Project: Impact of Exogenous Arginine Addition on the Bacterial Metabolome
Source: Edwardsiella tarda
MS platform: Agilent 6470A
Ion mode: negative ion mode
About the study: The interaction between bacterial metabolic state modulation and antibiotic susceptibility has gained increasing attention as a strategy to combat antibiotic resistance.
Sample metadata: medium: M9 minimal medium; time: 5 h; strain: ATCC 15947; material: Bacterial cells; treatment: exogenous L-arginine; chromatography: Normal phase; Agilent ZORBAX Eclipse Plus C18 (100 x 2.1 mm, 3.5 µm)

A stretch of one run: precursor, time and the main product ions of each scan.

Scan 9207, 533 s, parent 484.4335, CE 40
#peak_mz	rel. int.
254.221	100
256.226	57
255.223	49
253.217	34
78.958	27
152.995	19
154.999	8

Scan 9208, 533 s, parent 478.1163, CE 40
#peak_mz	rel. int.
253.217	100
78.958	14
152.995	10
253.248	3
450.262	2
227.199	2
254.221	2
196.039	2
224.030	2
140.011	2

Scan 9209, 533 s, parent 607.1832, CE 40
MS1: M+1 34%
#peak_mz	rel. int.
78.958	100
152.995	79
308.000	59
351.992	43
233.963	23
217.756	16
403.061	12
183.088	11
130.943	11
210.891	11
76.031	11
242.945	11
57.974	10

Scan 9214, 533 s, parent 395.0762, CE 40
#peak_mz	rel. int.
227.202	100
185.021	3
78.958	2

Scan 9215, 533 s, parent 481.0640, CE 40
#peak_mz	rel. int.
253.217	100
152.995	12
78.958	6
217.878	4
227.032	2

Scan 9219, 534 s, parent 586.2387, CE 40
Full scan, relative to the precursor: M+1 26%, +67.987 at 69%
#peak_mz	rel. int.
253.217	100
152.995	65
78.958	52
450.261	44
254.221	25
518.247	14
196.038	10
195.014	9
394.108	8
265.725	8
458.779	8

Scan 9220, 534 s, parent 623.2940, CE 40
#peak_mz	rel. int.
152.995	100
78.958	48
407.222	23
253.217	20
267.234	7
561.300	6
421.239	6
94.063	5

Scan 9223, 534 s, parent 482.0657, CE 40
#peak_mz	rel. int.
253.217	100
254.221	48
152.995	16
78.958	8
227.032	3

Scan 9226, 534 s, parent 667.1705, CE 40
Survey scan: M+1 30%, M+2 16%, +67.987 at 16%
#peak_mz	rel. int.
227.201	100
463.207	44
112.985	26
395.220	20
78.958	11
227.225	8
160.168	5

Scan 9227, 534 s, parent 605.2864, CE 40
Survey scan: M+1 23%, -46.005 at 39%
#peak_mz	rel. int.
152.995	100
78.958	63
407.220	42
218.098	33
218.126	13
253.217	8
112.984	5
154.000	4
361.961	4
436.994	4
96.968	4
128.168	4
93.888	4

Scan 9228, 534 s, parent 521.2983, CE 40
#peak_mz	rel. int.
112.984	100
267.233	60
152.995	53
248.960	39
78.958	30
218.188	28
228.204	24
227.202	22
180.972	13
316.948	11
153.998	6
96.968	3
292.059	3
461.890	3

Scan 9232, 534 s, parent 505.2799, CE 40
#peak_mz	rel. int.
152.995	100
267.234	99
241.218	86
78.958	79
253.217	76
505.280	58
438.266	55
227.201	48
76.056	43
116.086	35
218.169	35

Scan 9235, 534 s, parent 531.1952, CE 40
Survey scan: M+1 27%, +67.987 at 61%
#peak_mz	rel. int.
227.201	100
395.220	42
463.206	24
218.039	6
78.958	6
167.010	6
110.984	4
112.984	3
219.078	3
185.021	3
219.100	2
152.995	2
267.233	2
218.073	2

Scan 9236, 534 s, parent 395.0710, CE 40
#peak_mz	rel. int.
227.202	100
228.205	2
185.021	2
78.958	2
110.984	2

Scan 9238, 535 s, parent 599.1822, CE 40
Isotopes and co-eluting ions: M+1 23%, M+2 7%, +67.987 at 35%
#peak_mz	rel. int.
227.201	100
395.220	37
463.207	28
112.984	15
253.217	11
78.958	10
152.995	5
110.984	4
228.204	4
227.175	3
167.010	3
450.269	2
185.020	2
227.227	2

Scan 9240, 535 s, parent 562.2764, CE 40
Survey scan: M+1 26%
#peak_mz	rel. int.
152.995	100
253.217	39
78.958	37
562.283	29
450.262	16
254.221	8
217.878	7
153.998	4
96.968	4
217.917	4
224.836	3
308.053	2
407.222	2
217.957	2

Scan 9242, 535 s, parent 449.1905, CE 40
#peak_mz	rel. int.
253.217	100
78.958	17
152.995	11
196.037	7
381.204	5
140.011	4

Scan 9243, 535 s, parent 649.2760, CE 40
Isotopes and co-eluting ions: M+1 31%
#peak_mz	rel. int.
78.958	100
152.995	63
171.006	37
649.269	30
219.082	16
421.237	12
219.062	12
219.102	12
96.968	10
481.395	6
219.745	5
52.991	5
146.892	4

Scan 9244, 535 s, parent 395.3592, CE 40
#peak_mz	rel. int.
227.202	100
228.205	3
78.958	3
185.021	3

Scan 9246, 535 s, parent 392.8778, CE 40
#peak_mz	rel. int.
225.185	100
219.056	34
110.984	7
78.957	6
167.011	6
325.184	5
185.022	5
364.865	4
203.056	4
229.287	4
372.996	4
203.034	4

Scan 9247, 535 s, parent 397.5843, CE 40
#peak_mz	rel. int.
229.207	100
227.201	70
228.205	50
96.959	24
78.958	4
79.956	4
110.984	3
230.210	3

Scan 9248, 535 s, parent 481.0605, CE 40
#peak_mz	rel. int.
253.217	100
152.995	11
78.958	5
218.109	4
227.032	2

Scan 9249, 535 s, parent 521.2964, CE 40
#peak_mz	rel. int.
112.984	100
267.233	60
152.995	52
248.960	35
78.958	28
227.201	24
218.129	24
228.205	22
180.972	13
316.948	12
218.104	6
453.179	5
292.059	4
153.999	4

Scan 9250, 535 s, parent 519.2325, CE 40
#peak_mz	rel. int.
152.995	100
78.958	48
519.236	26
254.221	24
451.267	22
227.201	16
253.218	15
218.102	11
221.809	7
221.831	7
267.235	5
218.149	5
96.968	4
337.257	4

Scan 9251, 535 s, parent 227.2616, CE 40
#peak_mz	rel. int.
158.978	100
130.983	91

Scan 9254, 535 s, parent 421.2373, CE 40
#peak_mz	rel. int.
80.964	100
253.217	87
217.760	58
152.995	36
78.958	26
167.011	7
353.201	6
380.993	6
110.983	5
340.984	5
172.044	5
225.183	5
372.990	5
264.988	5

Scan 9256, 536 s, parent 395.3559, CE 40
#peak_mz	rel. int.
227.202	100
228.205	5
78.958	3
185.021	2

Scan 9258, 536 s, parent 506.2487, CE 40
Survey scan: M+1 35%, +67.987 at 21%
#peak_mz	rel. int.
241.217	100
438.262	70
78.958	21
267.234	17
196.037	12
152.995	9
227.201	5
140.011	4
241.245	4
253.219	3
254.221	3
397.336	3
126.040	3
316.841	3

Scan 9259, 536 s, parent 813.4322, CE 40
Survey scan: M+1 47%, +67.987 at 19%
#peak_mz	rel. int.
227.201	100
395.220	39
813.430	6
78.958	6
219.093	4
219.073	3
185.021	3
227.175	3
219.117	2
228.204	2

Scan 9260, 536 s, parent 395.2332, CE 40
#peak_mz	rel. int.
227.202	100
228.205	5
78.958	3
185.021	3
110.984	2
